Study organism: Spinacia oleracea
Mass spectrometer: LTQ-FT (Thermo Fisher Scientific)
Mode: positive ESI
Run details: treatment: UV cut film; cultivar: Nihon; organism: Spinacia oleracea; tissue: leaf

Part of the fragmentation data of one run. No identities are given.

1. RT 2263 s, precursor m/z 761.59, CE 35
(743.71 44) (714.96 29) (613.23 8) (578.52 37) (577.34 19) (557.46 26) (522.41 11) (505.98 20) (505.33 67) (504.45 85) (496.45 35) (488.03 11) (479.58 10) (478.76 100) (477.49 76) (330.22 11) (294.46 6)

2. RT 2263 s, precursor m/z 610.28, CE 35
(592.19 4) (578.36 9) (577.23 24) (449.14 25) (448.15 99) (436.15 13) (434.25 3) (398.24 26) (397.18 100) (368.14 12) (366.32 6) (365.19 15) (236.14 9) (224.21 3) (195.09 17) (174.23 3)

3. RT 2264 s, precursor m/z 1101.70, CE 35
(1083.50 20) (1043.35 19) (988.38 4) (970.42 3) (892.35 6) (891.37 6) (665.20 100) (647.33 25) (632.41 3) (607.26 11) (514.06 3) (504.24 4) (486.23 9) (485.31 18) (391.32 3) (339.20 5)

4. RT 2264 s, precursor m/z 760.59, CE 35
(619.24 22) (605.60 14) (577.28 14) (575.74 9) (504.39 100) (497.34 29) (496.21 75) (479.34 10) (478.18 94) (422.29 16) (269.23 23)

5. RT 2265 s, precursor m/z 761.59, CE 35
(663.40 38) (645.48 7) (599.46 6) (578.52 14) (577.72 15) (576.46 6) (549.60 25) (535.82 17) (523.28 20) (521.92 8) (514.83 10) (506.67 15) (505.46 78) (504.46 46) (497.40 73) (496.65 100) (487.22 9) (479.38 55) (478.19 4) (446.56 8) (282.26 8)

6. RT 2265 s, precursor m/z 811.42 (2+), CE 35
(1222.44 10) (1221.44 10) (1166.52 4) (1165.52 15) (1164.46 18) (1066.46 5) (1065.42 10) (995.39 3) (994.34 4) (793.98 5) (793.33 4) (788.59 12) (787.80 9) (737.46 18) (736.59 100) (727.64 7) (723.16 15) (722.29 8) (681.47 3) (680.83 11) (680.03 65) (666.50 17) (665.77 11) (308.21 3)

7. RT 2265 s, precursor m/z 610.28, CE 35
(592.23 3) (578.23 9) (577.21 22) (449.18 24) (448.12 100) (436.12 13) (434.23 4) (398.25 23) (397.20 98) (368.15 12) (366.22 6) (365.21 14) (236.17 10) (195.10 17)

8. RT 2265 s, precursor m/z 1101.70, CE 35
(1083.56 20) (1043.36 18) (988.41 4) (970.43 5) (892.28 5) (891.31 6) (834.21 3) (745.29 4) (665.21 100) (647.13 27) (619.22 3) (607.30 12) (514.21 5) (504.13 5) (486.26 10) (485.25 16) (391.13 4) (339.15 6)

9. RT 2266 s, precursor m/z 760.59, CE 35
(730.69 8) (689.45 21) (631.25 12) (619.58 27) (618.47 8) (577.39 67) (575.22 15) (522.07 9) (504.43 91) (496.44 100) (495.76 17) (478.50 35) (476.85 28) (445.26 11) (419.38 10) (281.13 29) (277.19 8)

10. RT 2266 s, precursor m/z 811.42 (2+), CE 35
(1222.51 7) (1221.50 9) (1166.47 4) (1165.47 12) (1164.48 17) (1066.39 6) (1065.38 7) (995.34 3) (994.30 3) (793.59 5) (792.87 4) (788.97 4) (788.06 16) (737.46 14) (736.56 100) (727.74 8) (723.33 4) (722.60 14) (680.44 39) (679.73 32) (667.05 5) (666.07 21)

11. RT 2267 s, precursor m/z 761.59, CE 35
(743.63 10) (730.78 8) (712.93 24) (643.27 15) (609.30 15) (578.70 77) (577.95 21) (522.51 21) (505.46 38) (504.47 100) (497.37 69) (496.37 83) (480.55 10) (479.49 65) (478.36 66) (477.52 16) (419.19 62) (407.49 9) (329.87 10) (328.96 34) (327.04 7) (299.36 6) (267.84 32) (238.22 12)

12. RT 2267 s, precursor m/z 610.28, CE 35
(592.30 4) (578.27 8) (577.18 21) (449.27 21) (448.20 100) (436.18 12) (434.29 4) (398.21 24) (397.18 90) (368.16 10) (366.30 4) (365.20 13) (236.14 8) (195.16 17)

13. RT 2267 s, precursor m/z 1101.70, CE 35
(1083.49 26) (1043.25 23) (892.26 11) (891.32 5) (665.34 100) (664.71 7) (647.16 26) (607.22 12) (598.24 3) (536.12 5) (514.21 3) (504.18 7) (486.20 7) (485.24 18) (339.22 7)

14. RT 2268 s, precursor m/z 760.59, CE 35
(741.11 5) (627.55 13) (619.21 4) (577.76 4) (577.16 7) (522.30 10) (506.48 9) (504.19 100) (497.43 10) (496.28 26) (478.06 28) (476.39 20) (341.09 7) (278.93 10)

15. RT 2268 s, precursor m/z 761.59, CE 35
(744.21 78) (735.45 19) (733.45 16) (728.63 13) (698.24 21) (686.76 97) (663.65 17) (656.43 8) (620.40 19) (608.86 15) (578.61 34) (577.50 7) (565.27 31) (522.39 61) (507.54 24) (505.30 44) (504.31 91) (498.20 9) (497.52 100) (496.38 58) (494.10 7) (479.38 94) (478.28 47) (476.35 17) (444.84 29) (441.17 10) (379.24 28) (283.16 36)

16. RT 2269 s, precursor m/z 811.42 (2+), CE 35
(1222.50 8) (1221.47 11) (1165.38 14) (1164.43 20) (1066.43 6) (1065.36 7) (994.32 6) (793.91 5) (793.08 8) (788.53 10) (787.75 9) (737.45 16) (736.54 100) (727.87 8) (723.54 4) (722.62 20) (680.96 12) (680.05 66) (666.46 17) (665.79 11) (308.17 4)

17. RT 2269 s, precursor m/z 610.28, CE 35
(592.16 3) (578.20 9) (577.23 23) (449.17 28) (448.15 100) (437.13 3) (436.14 11) (434.18 4) (398.19 23) (397.19 99) (368.14 10) (366.24 5) (365.13 14) (236.15 10) (195.16 19)

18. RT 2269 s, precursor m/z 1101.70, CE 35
(1083.52 25) (1043.30 21) (988.36 6) (970.37 4) (892.24 6) (891.35 5) (834.20 3) (665.21 100) (647.29 28) (632.26 4) (607.32 13) (514.24 4) (504.19 7) (486.29 11) (485.22 15) (339.27 7)

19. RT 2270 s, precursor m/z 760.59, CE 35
(741.59 6) (646.29 8) (619.48 13) (576.95 6) (575.50 25) (506.40 28) (504.24 59) (502.75 26) (496.35 100) (494.06 13) (478.45 29) (476.39 16) (397.52 8) (313.50 8) (244.98 10)

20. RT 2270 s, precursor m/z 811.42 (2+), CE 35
(1223.48 4) (1222.42 14) (1221.43 13) (1166.59 8) (1165.52 25) (1164.46 25) (1066.48 10) (1065.28 16) (995.46 5) (994.39 7) (793.78 7) (793.12 10) (788.94 6) (788.12 26) (737.82 4) (736.92 100) (736.23 63) (728.41 4) (727.62 7) (723.51 9) (722.60 25) (681.49 4) (680.40 71) (679.75 47) (666.85 5) (666.10 36) (538.32 4) (308.32 4)

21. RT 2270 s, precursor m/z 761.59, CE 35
(729.43 9) (698.50 19) (620.60 9) (607.81 6) (578.16 4) (577.31 9) (576.36 6) (521.90 19) (505.39 42) (504.46 100) (497.40 33) (496.11 80) (479.36 34) (478.53 23) (423.10 12) (421.62 14) (383.33 9) (309.07 40) (258.30 16)

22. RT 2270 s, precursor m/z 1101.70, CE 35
(1083.45 21) (1043.31 17) (988.42 4) (970.43 4) (892.35 5) (891.29 6) (665.23 100) (647.27 27) (632.26 3) (607.21 13) (598.37 4) (536.01 3) (514.11 3) (504.25 5) (486.18 10) (485.24 17) (391.19 4) (339.17 7)

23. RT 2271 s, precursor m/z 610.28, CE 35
(578.25 9) (577.23 22) (449.23 22) (448.17 100) (436.08 12) (434.19 3) (398.25 25) (397.23 95) (369.14 3) (368.16 11) (366.34 5) (365.24 14) (236.13 8) (224.18 3) (195.12 16) (174.11 4)

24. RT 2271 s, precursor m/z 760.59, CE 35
(662.21 4) (619.38 15) (578.10 15) (575.88 5) (575.24 19) (524.32 17) (523.27 17) (504.35 63) (503.23 9) (497.21 8) (496.23 54) (479.08 6) (478.30 100) (476.28 5) (445.04 56) (283.21 11)

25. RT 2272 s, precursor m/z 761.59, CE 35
(745.25 9) (743.68 13) (669.47 10) (663.14 6) (620.19 4) (578.42 24) (566.46 6) (525.51 12) (524.37 12) (505.49 58) (504.31 93) (497.39 32) (496.23 31) (494.39 17) (479.24 13) (478.32 100) (476.32 6) (443.18 27) (385.36 3) (381.41 30) (311.06 13) (289.40 14) (282.50 12)

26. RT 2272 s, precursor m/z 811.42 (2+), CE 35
(1223.50 4) (1222.43 14) (1221.48 15) (1166.44 6) (1165.48 22) (1164.45 27) (1066.39 9) (1065.37 14) (995.34 5) (994.45 6) (793.53 14) (792.80 3) (788.92 5) (788.13 24) (737.87 5) (736.95 100) (736.27 66) (728.34 4) (727.68 9) (723.45 4) (722.60 29) (680.96 18) (680.08 99) (671.17 4) (666.94 7) (666.09 33) (308.24 4)

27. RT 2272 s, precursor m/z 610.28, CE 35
(578.23 7) (577.19 22) (449.16 19) (448.13 100) (436.15 13) (398.30 22) (397.21 90) (368.17 9) (366.22 5) (365.16 13) (236.26 9) (224.25 3) (195.08 16) (174.08 3)

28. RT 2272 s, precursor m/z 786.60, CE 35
(755.64 41) (726.55 17) (716.39 13) (679.83 9) (670.34 7) (653.70 17) (648.54 5) (634.94 14) (604.24 10) (601.65 36) (554.13 36) (522.29 73) (505.25 4) (504.20 100) (478.50 6) (448.30 11) (445.29 13) (353.17 5)

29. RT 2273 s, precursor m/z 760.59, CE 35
(662.18 7) (619.57 16) (598.44 11) (577.44 9) (576.74 8) (575.63 29) (524.55 6) (522.18 10) (520.25 8) (504.88 31) (504.25 61) (496.45 75) (479.22 7) (478.41 100) (476.25 7) (445.68 12) (430.04 11) (308.91 10) (265.62 6) (251.07 6)

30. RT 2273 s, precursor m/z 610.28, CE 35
(592.21 3) (578.29 9) (577.22 22) (449.17 18) (448.16 99) (436.09 14) (434.20 4) (398.19 22) (397.16 100) (368.13 10) (366.30 4) (365.24 13) (236.18 9) (224.27 3) (195.19 16)

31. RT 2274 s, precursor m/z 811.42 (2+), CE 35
(1223.51 5) (1222.46 12) (1221.44 12) (1166.44 7) (1165.48 19) (1164.47 27) (1066.39 8) (1065.38 15) (995.44 4) (994.36 7) (793.52 13) (792.71 6) (789.08 4) (788.10 25) (736.99 100) (736.24 60) (728.60 5) (727.67 8) (723.47 6) (722.65 20) (680.54 60) (679.81 52) (671.09 4) (666.57 21) (665.78 15) (308.18 5)

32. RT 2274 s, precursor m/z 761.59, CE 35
(746.37 8) (743.01 7) (663.27 10) (620.53 12) (590.94 9) (578.36 28) (557.73 14) (525.42 12) (506.27 7) (505.46 91) (504.42 90) (497.30 70) (496.39 100) (479.38 15) (478.42 20) (340.95 11) (313.21 4) (312.17 14) (299.86 4) (283.25 15) (280.91 11) (253.07 4)

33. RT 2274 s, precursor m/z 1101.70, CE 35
(1083.57 17) (1043.26 15) (988.32 6) (970.46 4) (892.35 7) (891.35 7) (745.23 4) (665.28 100) (647.28 28) (632.14 4) (607.31 14) (536.30 4) (504.18 5) (486.26 7) (485.26 17) (339.19 6)

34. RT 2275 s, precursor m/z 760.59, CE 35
(619.18 13) (618.54 6) (577.67 5) (576.80 16) (575.38 29) (572.72 23) (506.24 6) (504.43 100) (503.25 28) (501.12 8) (497.54 8) (496.31 88) (478.24 47) (419.33 27) (404.14 14) (283.23 12) (281.45 12)

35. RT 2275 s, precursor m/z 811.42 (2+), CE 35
(1223.45 3) (1222.46 12) (1221.48 17) (1166.49 6) (1165.55 24) (1164.49 34) (1066.44 10) (1065.37 14) (995.43 5) (994.44 7) (794.10 5) (793.03 12) (789.04 7) (788.11 25) (780.14 4) (736.94 100) (736.25 76) (728.48 4) (727.67 10) (723.04 15) (722.40 20) (680.47 71) (679.72 61) (666.96 6) (666.07 38) (538.31 4) (456.34 3) (308.31 6)

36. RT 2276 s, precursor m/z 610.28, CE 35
(592.19 4) (578.26 9) (577.26 23) (449.17 24) (448.18 98) (436.11 12) (398.20 22) (397.20 100) (368.14 10) (366.24 5) (365.21 11) (236.14 9) (195.18 16)

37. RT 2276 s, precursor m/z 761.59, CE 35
(716.23 28) (643.79 25) (575.53 5) (525.46 9) (524.06 6) (523.24 9) (505.19 6) (504.44 95) (497.37 100) (496.14 51) (493.94 5) (479.45 20) (478.13 15) (448.52 18) (416.08 18) (407.16 12)

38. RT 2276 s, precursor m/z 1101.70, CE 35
(1083.50 22) (1043.42 18) (970.38 4) (891.39 5) (665.14 100) (647.35 27) (632.30 4) (607.32 10) (598.19 3) (536.22 3) (504.15 5) (486.17 9) (485.26 15) (391.27 3) (339.23 7)

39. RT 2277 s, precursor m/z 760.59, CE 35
(673.15 5) (647.60 12) (619.42 6) (585.65 16) (577.29 5) (575.42 10) (521.30 6) (506.25 5) (504.51 100) (496.35 57) (478.56 12) (340.84 4) (281.16 11)

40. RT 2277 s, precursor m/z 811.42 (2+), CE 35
(1223.64 4) (1222.45 15) (1221.47 13) (1166.47 6) (1165.50 24) (1164.48 25) (1066.41 8) (1065.43 13) (995.47 4) (994.41 7) (794.03 5) (793.22 7) (788.94 7) (788.07 19) (737.53 27) (736.85 81) (736.22 60) (728.34 4) (727.72 7) (723.10 22) (722.32 10) (680.96 19) (680.13 100) (671.43 4) (667.03 8) (666.14 32) (438.97 4) (308.22 3)

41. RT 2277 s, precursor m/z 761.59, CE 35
(689.86 10) (611.29 11) (606.32 12) (577.44 11) (522.42 23) (505.38 22) (504.35 100) (498.36 8) (497.40 41) (496.41 44) (479.52 17) (478.27 38) (445.17 13) (349.19 11)

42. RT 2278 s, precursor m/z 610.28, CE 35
(578.29 8) (577.18 19) (449.18 21) (448.18 92) (436.22 11) (398.25 22) (397.21 100) (368.18 10) (366.24 5) (365.23 14) (236.19 9) (195.13 16)

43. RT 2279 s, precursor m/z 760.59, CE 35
(731.98 16) (705.92 36) (685.03 6) (619.85 7) (619.25 21) (598.38 11) (577.51 7) (575.50 22) (574.61 12) (564.01 19) (506.76 16) (504.29 100) (502.07 11) (500.35 5) (497.40 16) (496.47 96) (478.40 11) (424.22 15)

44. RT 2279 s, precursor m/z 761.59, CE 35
(725.13 14) (578.08 15) (576.55 20) (523.05 30) (521.85 18) (505.24 60) (504.36 100) (497.35 83) (496.63 22) (480.39 46) (479.52 100) (478.43 76) (423.09 17) (389.53 42) (368.30 14) (335.31 22) (230.84 16) (223.13 20)

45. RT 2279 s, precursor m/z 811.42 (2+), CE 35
(1223.56 5) (1222.52 13) (1221.51 13) (1166.48 8) (1165.47 25) (1164.48 26) (1066.41 10) (1065.36 10) (995.40 4) (994.47 5) (793.89 5) (793.24 13) (789.03 6) (788.17 24) (737.85 5) (736.95 100) (736.25 66) (728.34 3) (727.65 11) (723.43 6) (722.67 28) (681.47 5) (680.45 73) (679.73 43) (671.42 4) (666.82 5) (666.08 34) (308.17 4)

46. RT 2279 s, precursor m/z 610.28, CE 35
(578.27 8) (577.24 22) (449.24 23) (448.15 100) (437.21 3) (436.04 12) (398.16 22) (397.15 94) (368.06 11) (366.27 5) (365.19 14) (236.12 9) (195.15 17) (174.15 3)

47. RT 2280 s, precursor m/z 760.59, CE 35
(739.76 38) (641.40 10) (623.20 55) (619.20 17) (575.51 53) (522.47 20) (506.29 7) (504.16 53) (498.10 12) (497.33 24) (496.72 25) (496.12 100) (479.13 8) (478.30 68) (267.09 14)

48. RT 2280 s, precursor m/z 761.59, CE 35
(699.44 6) (693.40 22) (686.55 11) (663.34 7) (631.25 4) (609.48 7) (589.62 8) (577.54 8) (539.42 3) (525.52 4) (524.79 9) (522.32 9) (506.36 4) (505.58 25) (504.68 61) (497.26 45) (496.33 100) (479.50 13) (473.60 5) (463.67 4) (423.18 5) (420.42 4) (283.21 7) (282.38 6) (269.29 8) (265.25 3)

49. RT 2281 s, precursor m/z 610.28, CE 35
(578.20 8) (577.22 23) (449.18 24) (448.20 92) (436.11 13) (398.19 25) (397.21 100) (368.13 11) (366.19 5) (365.21 13) (236.16 10) (224.17 3) (195.12 17)

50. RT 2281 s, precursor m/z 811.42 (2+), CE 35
(1223.42 4) (1222.48 10) (1221.47 10) (1166.59 4) (1165.51 15) (1164.41 21) (1066.44 6) (1065.41 10) (995.47 3) (994.48 4) (793.96 5) (793.19 6) (788.55 12) (787.80 5) (737.51 25) (736.55 100) (728.39 4) (727.63 7) (723.14 15) (722.23 7) (680.96 12) (680.07 78) (667.09 3) (666.14 26) (308.25 4)

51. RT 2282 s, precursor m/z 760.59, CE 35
(610.54 9) (577.56 11) (522.00 5) (506.34 15) (504.35 100) (497.37 6) (496.34 41) (478.78 7) (478.10 32) (476.28 5) (445.22 7) (342.81 6)
